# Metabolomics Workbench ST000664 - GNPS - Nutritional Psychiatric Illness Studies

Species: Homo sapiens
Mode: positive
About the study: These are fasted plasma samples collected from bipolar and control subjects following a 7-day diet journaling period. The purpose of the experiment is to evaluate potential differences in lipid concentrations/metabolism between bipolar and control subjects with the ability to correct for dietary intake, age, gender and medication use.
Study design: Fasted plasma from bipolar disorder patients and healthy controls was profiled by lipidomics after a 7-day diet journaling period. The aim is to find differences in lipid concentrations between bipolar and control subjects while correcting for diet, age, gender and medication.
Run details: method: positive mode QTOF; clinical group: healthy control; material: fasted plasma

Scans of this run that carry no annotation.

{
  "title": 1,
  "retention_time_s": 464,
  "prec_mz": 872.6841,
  "msms": [[184.0735,140],[813.6824,40],[814.6487,1000],[872.6735,271]]
}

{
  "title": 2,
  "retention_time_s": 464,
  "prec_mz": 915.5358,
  "msms": [[59.0626,34],[195.0350,90],[253.0883,322],[721.5056,1000],[857.6629,33],[915.5474,65]]
}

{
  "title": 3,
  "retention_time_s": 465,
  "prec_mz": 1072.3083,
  "msms": [[223.0564,21],[266.9961,15],[281.0492,42],[295.1090,32],[341.0171,40],[355.0711,182],[371.0980,179],[429.0882,146],[445.1074,27],[445.1233,164],[503.1175,47],[519.1556,26],[577.1294,22],[835.6667,40],[1037.2631,86],[1037.2957,95],[1068.8312,23],[1072.3124,1000]]
}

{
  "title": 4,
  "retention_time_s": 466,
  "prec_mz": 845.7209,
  "msms": [[184.0740,198],[787.6658,1000],[845.7209,126]]
}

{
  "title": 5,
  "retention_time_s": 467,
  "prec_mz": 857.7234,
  "msms": [[184.0738,162],[799.6653,1000],[857.7240,143]]
}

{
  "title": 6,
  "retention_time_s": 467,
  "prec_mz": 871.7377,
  "msms": [[184.0740,190],[813.6809,1000],[871.7354,128]]
}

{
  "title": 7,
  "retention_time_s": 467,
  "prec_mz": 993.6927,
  "msms": [[184.0741,161],[799.6674,1000],[813.6898,43],[933.6287,168],[993.6793,381]]
}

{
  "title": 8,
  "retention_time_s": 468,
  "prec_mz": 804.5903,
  "msms": [[184.0739,106],[185.0775,9],[186.0777,14],[322.3478,12],[385.2728,208],[420.3272,94],[508.2822,19],[621.4999,8],[663.5702,66],[736.5674,11],[745.4836,21],[746.6042,213],[750.5563,26],[787.6626,46],[794.6802,17],[795.6300,22],[799.6749,24],[804.5995,1000]]
}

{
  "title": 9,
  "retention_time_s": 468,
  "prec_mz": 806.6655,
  "msms": [[184.0729,205],[604.6001,33],[665.5789,40],[748.6191,1000]]
}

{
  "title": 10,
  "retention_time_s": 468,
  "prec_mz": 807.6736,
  "msms": [[184.0748,166],[605.5941,32],[624.5781,48],[666.5798,41],[748.5543,34],[748.6246,87],[749.6228,1000]]
}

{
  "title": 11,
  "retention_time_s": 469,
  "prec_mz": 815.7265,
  "msms": [[184.0742,1000],[185.0771,369],[186.0786,134],[797.6799,86],[813.0778,32]]
}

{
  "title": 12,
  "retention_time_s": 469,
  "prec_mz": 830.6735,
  "msms": [[184.0733,181],[385.2754,33],[772.6173,1000],[830.6721,461]]
}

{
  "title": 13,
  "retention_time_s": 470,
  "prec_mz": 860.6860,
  "msms": [[184.0738,139],[677.5451,36],[776.6125,34],[802.6353,1000],[830.6379,95],[835.6572,83]]
}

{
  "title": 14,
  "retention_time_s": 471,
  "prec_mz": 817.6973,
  "msms": [[184.0732,193],[185.0762,51],[186.0783,45],[758.5685,21],[759.5712,365],[799.6735,21],[813.6776,27],[817.6900,1000]]
}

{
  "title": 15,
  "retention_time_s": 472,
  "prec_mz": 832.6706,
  "msms": [[184.0734,148],[774.6365,1000],[803.1207,31],[832.6617,773]]
}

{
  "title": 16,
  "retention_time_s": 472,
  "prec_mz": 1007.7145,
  "msms": [[184.0736,127],[813.6830,1000],[1007.7086,208]]
}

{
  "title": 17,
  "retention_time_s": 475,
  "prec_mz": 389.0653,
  "msms": [[116.9686,266],[134.9790,40],[195.0365,1000],[371.0550,203],[389.0654,66]]
}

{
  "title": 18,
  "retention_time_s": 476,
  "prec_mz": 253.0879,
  "msms": [[59.0633,407],[116.9688,611],[134.9780,55],[195.0370,1000],[253.0908,106]]
}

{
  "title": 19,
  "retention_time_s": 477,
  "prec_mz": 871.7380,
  "msms": [[184.0738,185],[813.6809,1000],[871.7358,143]]
}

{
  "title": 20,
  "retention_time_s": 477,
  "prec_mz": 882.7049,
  "msms": [[184.0731,102],[824.6500,1000],[882.7032,145]]
}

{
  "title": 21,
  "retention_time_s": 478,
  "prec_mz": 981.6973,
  "msms": [[184.0728,151],[787.6657,1000],[981.6949,226]]
}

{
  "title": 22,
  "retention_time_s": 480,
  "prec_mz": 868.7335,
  "msms": [[184.0737,127],[792.6667,33],[810.6003,1000]]
}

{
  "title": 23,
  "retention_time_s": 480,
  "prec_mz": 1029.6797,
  "msms": [[776.6016,122],[835.6655,1000],[1029.6919,148]]
}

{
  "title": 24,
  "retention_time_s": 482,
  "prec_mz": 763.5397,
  "msms": [[116.9683,45],[184.0731,424],[185.0771,82],[195.0360,1000]]
}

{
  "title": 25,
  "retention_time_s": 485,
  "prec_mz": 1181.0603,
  "msms": [[313.2744,224],[339.2911,232],[551.5047,716],[569.5129,83],[577.5200,750],[586.5375,214],[595.5309,117],[612.5554,1000],[850.6548,33],[1163.8510,68],[1181.0551,183]]
}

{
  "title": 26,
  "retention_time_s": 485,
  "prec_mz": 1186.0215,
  "msms": [[591.4938,438],[617.5103,1000],[1186.0166,364]]
}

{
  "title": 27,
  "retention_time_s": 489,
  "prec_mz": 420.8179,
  "msms": [[136.9291,17],[162.9470,169],[184.0721,16],[222.0195,63],[240.0328,32],[256.9585,28],[256.9991,45],[264.2679,91],[265.2657,18],[265.2755,19],[288.1980,51],[288.7039,16],[338.9591,35],[338.9756,37],[367.3199,18],[411.3116,132],[411.8153,284],[420.8218,1000]]
}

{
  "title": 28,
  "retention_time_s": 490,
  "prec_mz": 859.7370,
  "msms": [[184.0735,169],[801.6838,1000],[859.7345,149]]
}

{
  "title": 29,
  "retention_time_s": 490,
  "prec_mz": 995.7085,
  "msms": [[184.0735,140],[801.6841,1000],[995.7121,221]]
}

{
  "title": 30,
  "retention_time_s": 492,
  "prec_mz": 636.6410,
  "msms": [[59.0631,166],[261.2172,9],[264.2711,45],[266.2866,9],[282.2831,14],[337.2729,94],[339.2929,80],[554.4427,13],[554.4731,20],[578.5977,24],[600.6129,14],[601.5251,270],[601.5620,10],[618.5747,11],[618.5972,23],[618.6227,86],[619.5272,56],[636.6367,1000]]
}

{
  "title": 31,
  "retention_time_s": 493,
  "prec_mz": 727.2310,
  "msms": [[59.0625,333],[184.0691,50],[195.0437,35],[253.0901,59],[448.9941,79],[453.3467,298],[482.3950,54],[524.9912,57],[562.8580,117],[606.9950,61],[618.0150,61],[623.0484,319],[667.5009,53],[669.4979,442],[681.6232,32],[691.5934,98],[709.6100,324],[727.2390,1000]]
}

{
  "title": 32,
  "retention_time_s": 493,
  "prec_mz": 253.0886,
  "msms": [[59.0638,440],[116.9690,673],[134.9795,61],[195.0379,1000]]
}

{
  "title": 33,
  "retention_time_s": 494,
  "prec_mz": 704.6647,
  "msms": [[59.0622,122],[122.0837,12],[184.0730,72],[185.0778,16],[403.3273,5],[430.3900,5],[628.5779,6],[628.5992,31],[628.6306,15],[646.6220,9],[704.6685,1000]]
}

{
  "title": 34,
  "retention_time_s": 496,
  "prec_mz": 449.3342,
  "msms": [[59.0634,1000],[104.1078,32],[195.0352,270],[196.0375,119],[253.0860,147],[255.1030,99],[391.0869,61],[411.3189,94],[419.3089,32],[420.3195,206]]
}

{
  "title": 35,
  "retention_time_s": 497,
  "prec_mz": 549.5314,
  "msms": [[107.0497,169],[108.0525,36],[149.0599,380],[150.0636,127],[163.1127,49],[167.0709,206],[168.0737,80],[419.3506,279],[420.3553,843],[475.4146,162],[476.4180,1000],[532.4812,174]]
}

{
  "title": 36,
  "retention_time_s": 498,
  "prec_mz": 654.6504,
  "msms": [[59.0631,205],[60.0654,15],[340.2984,23],[578.5928,20],[581.2336,20],[596.5987,93],[619.5435,10],[637.5158,21],[638.3090,11],[652.5667,22],[654.6497,1000]]
}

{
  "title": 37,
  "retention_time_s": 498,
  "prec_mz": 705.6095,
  "msms": [[59.0635,1000],[184.0746,695],[185.0757,39],[186.0812,116],[264.2717,46],[337.2799,157],[511.3438,129],[629.5993,214],[629.6205,107]]
}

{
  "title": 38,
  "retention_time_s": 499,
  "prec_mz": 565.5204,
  "msms": [[116.9685,25],[195.0349,114],[268.9438,14],[311.0013,35],[329.0053,55],[353.0449,20],[371.0547,429],[372.0636,19],[548.3384,17],[565.5191,1000]]
}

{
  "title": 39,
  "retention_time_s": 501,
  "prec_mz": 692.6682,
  "msms": [[59.0631,102],[184.0718,13],[616.5852,8],[616.6033,33],[657.5655,6],[674.6339,6],[692.6696,1000]]
}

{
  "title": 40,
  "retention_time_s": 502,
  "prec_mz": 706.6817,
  "msms": [[59.0637,146],[184.0759,110],[499.3840,5],[591.5612,11],[630.6245,23],[646.5170,35],[648.6208,12],[689.5749,49],[706.6777,1000]]
}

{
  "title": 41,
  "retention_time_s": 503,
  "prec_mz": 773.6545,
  "msms": [[184.0730,85],[264.2685,47],[392.3857,21],[614.6226,193],[632.6323,667],[712.5958,33],[755.6351,86],[773.6475,1000]]
}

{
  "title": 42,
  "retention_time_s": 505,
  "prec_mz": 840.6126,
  "msms": [[184.0732,241],[654.6205,108],[655.5552,32],[656.6189,80],[657.6282,215],[778.6049,145],[780.6116,77],[781.6160,573],[782.5696,1000],[822.7045,75],[837.6724,72],[838.6898,41]]
}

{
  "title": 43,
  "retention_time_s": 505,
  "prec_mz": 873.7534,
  "msms": [[184.0733,162],[815.6992,1000],[873.7513,133]]
}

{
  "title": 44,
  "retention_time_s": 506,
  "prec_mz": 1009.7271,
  "msms": [[184.0727,120],[815.6987,1000],[1009.7251,221]]
}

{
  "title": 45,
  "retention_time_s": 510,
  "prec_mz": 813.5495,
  "msms": [[184.0733,1000],[217.0173,543],[264.2686,71],[265.2729,41],[615.6248,59],[619.5253,887],[632.6296,31],[633.6342,203],[795.6879,568],[813.5536,510]]
}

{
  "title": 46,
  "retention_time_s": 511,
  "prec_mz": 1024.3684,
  "msms": [[725.0973,34],[725.5952,497],[726.0950,1000],[829.7039,49],[830.7071,98],[1024.3694,562]]
}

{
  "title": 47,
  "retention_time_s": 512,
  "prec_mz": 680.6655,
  "msms": [[59.0633,174],[264.2697,28],[381.3029,20],[383.3113,7],[409.3370,8],[495.2509,11],[495.2718,19],[551.3270,18],[575.5007,7],[586.5887,10],[603.5383,9],[604.6001,48],[607.3953,34],[620.5287,7],[622.6125,16],[663.4518,107],[678.5166,11],[680.6636,1000]]
}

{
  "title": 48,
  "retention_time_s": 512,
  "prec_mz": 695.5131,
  "msms": [[295.1961,80],[313.2055,21],[323.2257,151],[341.2412,31],[379.2531,28],[397.2635,18],[579.5358,15],[580.5361,392],[635.4873,386],[653.5098,15],[677.6099,12],[695.5110,1000]]
}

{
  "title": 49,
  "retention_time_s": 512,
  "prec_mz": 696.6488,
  "msms": [[83.0882,31],[100.1132,460],[295.1964,55],[296.1973,35],[323.2258,73],[324.2267,59],[369.3494,28],[380.2582,20],[579.5316,21],[580.4589,25],[581.5443,161],[635.4785,19],[635.5193,19],[636.4932,260],[654.4999,14],[678.6536,17],[679.5216,15],[696.6456,1000]]
}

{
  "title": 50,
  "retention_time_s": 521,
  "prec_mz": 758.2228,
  "msms": [[147.0663,12],[184.0728,113],[207.0322,11],[221.0850,27],[267.0048,6],[281.0510,145],[295.1006,11],[299.0600,15],[324.9840,7],[326.9661,16],[341.0173,66],[355.0679,49],[359.0277,6],[415.0362,49],[429.0860,85],[489.0586,7],[503.1071,134],[758.2203,1000]]
}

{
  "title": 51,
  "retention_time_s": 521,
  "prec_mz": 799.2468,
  "msms": [[59.0625,38],[217.0179,534],[393.0370,35],[411.0463,1000],[587.0569,54],[605.0759,304],[799.2473,333]]
}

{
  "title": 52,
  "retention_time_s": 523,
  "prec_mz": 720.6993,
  "msms": [[59.0630,101],[184.0721,21],[278.2881,7],[579.5339,138],[605.5579,6],[626.6130,8],[635.5401,18],[644.6158,13],[644.6344,22],[662.6314,14],[720.6964,1000]]
}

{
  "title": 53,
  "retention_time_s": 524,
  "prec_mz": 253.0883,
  "msms": [[59.0633,420],[116.9684,684],[134.9785,64],[195.0365,1000],[253.0890,116]]
}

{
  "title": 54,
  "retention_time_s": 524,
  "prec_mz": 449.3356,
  "msms": [[59.0630,1000],[195.0385,320],[196.0419,103],[197.0428,47],[254.0929,214],[254.9948,43],[255.0962,150],[255.2833,43],[428.3317,111],[449.3415,667]]
}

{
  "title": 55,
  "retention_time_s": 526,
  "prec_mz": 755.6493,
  "msms": [[59.0627,95],[323.2344,9],[370.3580,19],[481.3939,11],[481.4078,16],[482.4117,27],[635.4701,19],[635.4988,43],[673.6412,13],[695.4341,13],[695.5051,143],[695.5457,19],[696.5200,29],[755.6467,1000]]
}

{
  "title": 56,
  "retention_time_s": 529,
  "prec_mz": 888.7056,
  "msms": [[59.0627,78],[195.0373,281],[253.0901,1000],[429.3714,34],[694.6812,171],[828.5852,48],[829.5827,34],[830.6738,60],[830.7186,173],[853.7222,81]]
}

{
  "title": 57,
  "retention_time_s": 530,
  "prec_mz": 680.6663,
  "msms": [[59.0652,48],[278.2834,123],[339.2927,63],[369.3463,41],[381.3483,49],[495.2625,233],[551.3257,225],[551.3424,41],[603.0236,40],[607.3866,386],[621.0242,67],[632.6460,71],[644.6130,77],[644.6404,125],[645.5803,241],[647.5524,184],[662.6453,627],[663.4471,1000]]
}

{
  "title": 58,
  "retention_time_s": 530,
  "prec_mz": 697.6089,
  "msms": [[59.0627,174],[135.1185,20],[215.1812,16],[230.1934,13],[233.2441,13],[293.2116,107],[294.2151,75],[311.2233,41],[312.2163,37],[369.3502,297],[370.3528,426],[582.5376,104],[582.5752,26],[680.4230,22],[680.4512,25],[680.5594,52],[697.6046,1000]]
}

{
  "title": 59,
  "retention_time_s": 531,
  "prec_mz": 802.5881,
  "msms": [[184.0739,172],[267.2696,100],[341.3049,450],[359.3154,696],[427.2498,1000],[483.3848,212],[767.5509,46],[785.5552,96],[802.5815,168]]
}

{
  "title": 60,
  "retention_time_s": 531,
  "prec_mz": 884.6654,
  "msms": [[100.1140,55],[184.0722,53],[259.0653,559],[260.0699,161],[547.5067,54],[587.4623,272],[589.4807,181],[597.4874,126],[599.4891,49],[647.5415,109],[647.5621,58],[648.5550,292],[648.5859,58],[824.5231,53],[826.6641,51],[849.7224,100],[867.7085,284],[884.6525,1000]]
}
